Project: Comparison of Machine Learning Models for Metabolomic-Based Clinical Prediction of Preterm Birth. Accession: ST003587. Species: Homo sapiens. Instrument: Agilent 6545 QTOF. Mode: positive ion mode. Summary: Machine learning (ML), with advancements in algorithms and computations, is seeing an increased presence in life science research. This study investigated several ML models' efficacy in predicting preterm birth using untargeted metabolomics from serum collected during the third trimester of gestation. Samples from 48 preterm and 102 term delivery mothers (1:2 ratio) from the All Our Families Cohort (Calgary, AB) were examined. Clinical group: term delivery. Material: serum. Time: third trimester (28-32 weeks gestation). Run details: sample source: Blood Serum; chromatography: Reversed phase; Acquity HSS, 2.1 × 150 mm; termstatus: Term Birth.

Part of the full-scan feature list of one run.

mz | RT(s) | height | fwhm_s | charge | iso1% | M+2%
241.069 | 531 | 5.0e2 | 3 | - | - | -
404.218 | 532 | 1.1e3 | 4 | - | - | -
494.151 | 532 | 4.8e2 | 4 | - | - | -
181.076 | 532 | 7.4e2 | 4 | - | - | -
651.427 | 533 | 2.1e3 | 12 | - | - | -
564.347 | 534 | 5.4e2 | 14 | 2 | 68 | -
267.192 | 534 | 8.6e2 | 3 | - | - | -
652.430 | 534 | 6.1e2 | 13 | - | - | -
274.179 | 534 | 5.2e2 | 5 | - | - | -
363.177 | 535 | 9.8e2 | 5 | - | - | -
666.414 | 535 | 5.2e2 | 10 | - | - | -
644.401 | 535 | 5.5e2 | 11 | 2 | 72 | -
267.156 | 535 | 4.8e2 | 5 | - | - | -
319.187 | 535 | 1.9e3 | 11 | 1 | 18 | -
325.161 | 535 | 1.8e3 | 5 | 1 | 17 | -
296.161 | 535 | 1.6e3 | 5 | 1 | 29 | -
351.177 | 535 | 5.3e2 | 6 | - | - | -
247.166 | 536 | 2.6e3 | 5 | 1 | 15 | -
251.197 | 536 | 2.3e3 | 5 | 1 | 14 | -
276.195 | 536 | 9.9e2 | 4 | - | - | -
317.172 | 536 | 8.1e2 | 5 | - | - | -
607.401 | 536 | 2.8e3 | 11 | 1 | 31 | -
281.208 | 536 | 1.3e3 | 4 | - | - | -
271.086 | 536 | 1.1e3 | 4 | - | - | -
238.111 | 536 | 9.3e2 | 4 | - | - | -
285.146 | 536 | 9.3e2 | 3 | - | - | -
285.107 | 536 | 8.6e2 | 2 | - | - | -
244.129 | 536 | 8.3e2 | 4 | - | - | -
291.192 | 536 | 5.1e2 | 16 | - | - | -
323.145 | 536 | 2.2e3 | 8 | 1 | 18 | -
299.080 | 536 | 1.9e3 | 4 | - | - | -
411.204 | 536 | 1.6e3 | 3 | 1 | 22 | -
197.084 | 536 | 1.0e3 | 4 | - | - | -
90.976 | 536 | 7.9e2 | 3 | - | - | -
405.223 | 536 | 6.7e2 | 3 | - | - | -
353.193 | 536 | 5.4e2 | 3 | - | - | -
283.152 | 536 | 5.0e2 | 4 | - | - | -
333.166 | 536 | 4.9e2 | 3 | - | - | -
278.208 | 537 | 1.4e3 | 5 | - | - | -
497.270 | 537 | 1.0e3 | 4 | 1 | 32 | -
140.069 | 537 | 1.0e3 | 6 | - | - | -
203.102 | 537 | 6.1e2 | 2 | - | - | -
323.182 | 537 | 5.1e2 | 5 | - | - | -
341.156 | 537 | 1.3e3 | 5 | - | - | -
297.110 | 537 | 8.0e2 | 4 | - | - | -
380.254 | 537 | 6.0e2 | 7 | - | - | -
241.177 | 538 | 2.2e3 | 4 | - | - | -
261.145 | 539 | 6.5e2 | 4 | - | - | -
622.389 | 539 | 6.5e2 | 13 | - | - | -
209.190 | 539 | 1.5e3 | 4 | - | - | -
395.229 | 539 | 8.4e2 | 4 | - | - | -
191.179 | 539 | 7.2e2 | 4 | - | - | -
520.321 | 539 | 9.2e2 | 13 | 2 | 75 | -
135.081 | 539 | 6.2e2 | 4 | - | - | -
127.072 | 539 | 5.8e2 | 138 | - | - | -
227.083 | 540 | 1.8e3 | 4 | - | - | -
234.149 | 540 | 1.7e3 | 4 | - | - | -
119.086 | 540 | 1.1e3 | 4 | - | - | -
285.203 | 540 | 4.7e2 | 3 | - | - | -
247.596 | 541 | 8.1e2 | 3 | - | - | -
227.584 | 541 | 5.1e2 | 2 | - | - | -
468.307 | 541 | 3.0e3 | 4 | 1 | 20 | -
187.586 | 541 | 2.7e3 | 4 | 2 | 19 | -
253.631 | 541 | 1.5e3 | 4 | - | - | -
490.289 | 541 | 1.1e3 | 5 | 1 | 39 | -
564.378 | 541 | 9.5e2 | 11 | - | - | -
339.153 | 541 | 7.3e2 | 4 | - | - | -
600.375 | 541 | 6.1e2 | 12 | - | - | -
255.193 | 542 | 6.1e2 | 4 | - | - | -
321.202 | 542 | 5.0e2 | 13 | - | - | -
569.328 | 542 | 5.3e2 | 3 | - | - | -
298.177 | 542 | 5.0e2 | 4 | - | - | -
498.308 | 543 | 1.5e3 | 11 | 2 | 51 | -
476.796 | 543 | 9.1e2 | 13 | - | - | -
186.185 | 543 | 5.2e2 | 5 | - | - | -
176.143 | 543 | 3.0e3 | 5 | 1 | 11 | -
239.162 | 543 | 7.0e2 | 4 | - | - | -
224.143 | 544 | 1.0e3 | 3 | - | - | -
600.877 | 544 | 4.8e2 | 11 | - | - | -
619.401 | 545 | 1.0e3 | 7 | 1 | 38 | -
183.174 | 545 | 4.7e2 | 3 | - | - | -
476.294 | 545 | 2.0e3 | 12 | - | - | -
122.097 | 545 | 1.3e3 | 6 | - | - | -
547.344 | 546 | 1.1e3 | 7 | - | - | -
265.572 | 546 | 5.7e2 | 10 | - | - | -
473.816 | 546 | 5.2e2 | 12 | - | - | -
239.143 | 546 | 4.8e2 | 3 | - | - | -
454.282 | 546 | 2.2e3 | 13 | 2 | 52 | -
578.362 | 546 | 6.7e2 | 13 | - | - | -
275.161 | 546 | 5.6e2 | 14 | - | - | -
451.163 | 547 | 8.3e2 | 9 | - | - | -
405.224 | 547 | 8.1e2 | 4 | - | - | -
233.152 | 547 | 5.4e2 | 5 | - | - | -
335.218 | 547 | 5.3e2 | 16 | - | - | -
251.164 | 547 | 1.4e3 | 4 | - | - | -
473.145 | 547 | 1.2e3 | 9 | - | - | -
274.179 | 547 | 6.0e2 | 3 | - | - | -
307.224 | 548 | 9.1e2 | 7 | - | - | -
276.195 | 548 | 3.0e3 | 4 | 1 | 21 | -
323.145 | 548 | 1.8e3 | 5 | 1 | 18 | -
198.601 | 548 | 7.6e2 | 4 | - | - | -
292.190 | 548 | 5.9e2 | 5 | - | - | -
637.393 | 549 | 5.0e2 | 13 | 2 | 74 | -
432.770 | 549 | 1.1e3 | 12 | 2 | 37 | -
279.192 | 549 | 8.9e2 | 8 | - | - | -
329.208 | 549 | 6.1e2 | 6 | - | - | -
451.804 | 549 | 5.6e2 | 15 | - | - | -
494.322 | 549 | 5.3e2 | 5 | - | - | -
425.214 | 550 | 9.7e2 | 4 | - | - | -
540.305 | 550 | 7.2e2 | 5 | - | - | -
556.349 | 550 | 6.3e2 | 11 | 2 | 64 | -
293.208 | 550 | 5.3e2 | 9 | - | - | -
518.322 | 550 | 2.1e3 | 5 | - | - | -
278.638 | 550 | 8.0e2 | 5 | - | - | -
432.268 | 551 | 2.7e3 | 13 | - | - | -
615.380 | 551 | 7.4e2 | 10 | 2 | 53 | -
235.166 | 552 | 7.4e2 | 13 | - | - | -
429.791 | 552 | 5.5e2 | 12 | - | - | -
365.171 | 552 | 1.6e3 | 4 | 1 | 24 | -
495.189 | 552 | 1.2e3 | 4 | 1 | 22 | -
287.585 | 552 | 4.9e2 | 5 | - | - | -
542.323 | 553 | 1.5e3 | 4 | 1 | 33 | -
317.171 | 553 | 4.8e2 | 8 | - | - | -
324.141 | 553 | 1.2e3 | 3 | - | - | -
242.117 | 553 | 1.1e3 | 3 | 2 | 35 | -
722.464 | 553 | 7.2e2 | 6 | - | - | -
290.639 | 553 | 6.8e2 | 4 | - | - | -
445.198 | 553 | 5.5e2 | 16 | - | - | -
593.869 | 553 | 5.3e2 | 13 | - | - | -
427.267 | 553 | 4.9e2 | 2 | - | - | -
337.234 | 554 | 1.1e3 | 5 | - | - | -
445.278 | 554 | 1.1e3 | 3 | - | - | -
319.187 | 554 | 1.4e3 | 5 | 1 | 20 | -
407.777 | 554 | 4.8e2 | 13 | - | - | -
797.521 | 554 | 7.7e2 | 11 | 1 | 44 | -
410.255 | 555 | 2.8e3 | 12 | 2 | 41 | -
511.287 | 555 | 5.3e2 | 4 | - | - | -
534.335 | 555 | 5.1e2 | 14 | - | - | -
397.255 | 555 | 1.2e3 | 4 | 1 | 34 | -
251.161 | 555 | 6.3e2 | 4 | - | - | -
278.175 | 555 | 5.4e2 | 3 | - | - | -
311.218 | 556 | 5.5e2 | 4 | - | - | -
228.203 | 556 | 5.2e2 | 4 | - | - | -
439.229 | 556 | 1.8e3 | 4 | 1 | 21 | -
219.175 | 556 | 6.2e2 | 3 | - | - | -
153.591 | 556 | 5.6e2 | 3 | - | - | -
227.201 | 557 | 2.9e3 | 4 | - | - | -
388.744 | 557 | 1.0e3 | 11 | - | - | -
571.354 | 557 | 1.4e3 | 11 | 2 | 60 | -
305.208 | 558 | 1.7e3 | 5 | 1 | 20 | -
279.098 | 558 | 1.5e3 | 4 | 1 | 19 | -
593.367 | 558 | 1.1e3 | 13 | - | - | -
753.495 | 558 | 1.6e3 | 11 | - | - | -
295.189 | 558 | 7.5e2 | 4 | - | - | -
239.162 | 558 | 5.3e2 | 3 | - | - | -
325.198 | 558 | 2.6e3 | 4 | 1 | 16 | -
388.242 | 558 | 2.3e3 | 12 | - | - | -
199.169 | 558 | 6.5e2 | 4 | - | - | -
546.863 | 559 | 5.4e2 | 14 | - | - | -
754.498 | 559 | 5.4e2 | 14 | - | - | -
679.459 | 560 | 3.2e3 | 7 | 1 | 30 | -
431.297 | 560 | 2.3e3 | 6 | - | - | -
550.344 | 560 | 4.7e2 | 8 | - | - | -
266.639 | 560 | 1.3e3 | 6 | 2 | 40 | -
267.192 | 560 | 7.5e2 | 4 | - | - | -
516.305 | 561 | 1.2e3 | 6 | - | - | -
279.156 | 561 | 7.1e2 | 4 | - | - | -
549.341 | 561 | 2.0e3 | 13 | 2 | 57 | -
383.166 | 561 | 4.8e2 | 6 | - | - | -
528.331 | 561 | 6.4e2 | 12 | - | - | -
432.300 | 561 | 5.1e2 | 8 | - | - | -
709.469 | 562 | 2.9e3 | 11 | - | - | -
365.171 | 562 | 1.3e3 | 5 | - | - | -
527.830 | 563 | 1.4e3 | 13 | - | - | -
710.472 | 563 | 9.8e2 | 11 | 1 | 24 | -
511.286 | 563 | 4.9e2 | 5 | - | - | -
415.210 | 563 | 1.2e3 | 6 | 1 | 25 | -
227.083 | 563 | 5.1e2 | 6 | - | - | -
629.396 | 563 | 4.6e2 | 12 | 2 | 79 | -
527.329 | 564 | 2.5e3 | 12 | - | - | -
366.229 | 564 | 8.2e2 | 10 | - | - | -
524.850 | 564 | 5.9e2 | 14 | - | - | -
170.097 | 564 | 5.7e2 | 3 | - | - | -
265.213 | 565 | 5.6e2 | 5 | - | - | -
197.594 | 566 | 5.7e2 | 3 | - | - | -
211.126 | 566 | 4.9e2 | 4 | - | - | -
366.164 | 566 | 3.3e3 | 3 | 1 | 24 | -
259.168 | 566 | 1.9e3 | 5 | 1 | 20 | -
439.229 | 566 | 1.6e3 | 3 | 1 | 24 | -
220.133 | 566 | 1.6e3 | 4 | - | - | -
178.089 | 566 | 1.3e3 | 5 | 2 | 26 | -
551.383 | 566 | 1.1e3 | 3 | 1 | 32 | -
258.080 | 566 | 1.0e3 | 4 | - | - | -
157.575 | 566 | 9.3e2 | 4 | - | - | -
234.185 | 566 | 7.2e2 | 4 | - | - | -
231.174 | 566 | 6.6e2 | 3 | - | - | -
299.105 | 566 | 5.9e2 | 4 | - | - | -
434.149 | 566 | 5.2e2 | 3 | - | - | -
298.177 | 566 | 3.1e3 | 4 | 1 | 19 | -
336.195 | 566 | 2.9e3 | 3 | 2 | 47 | -
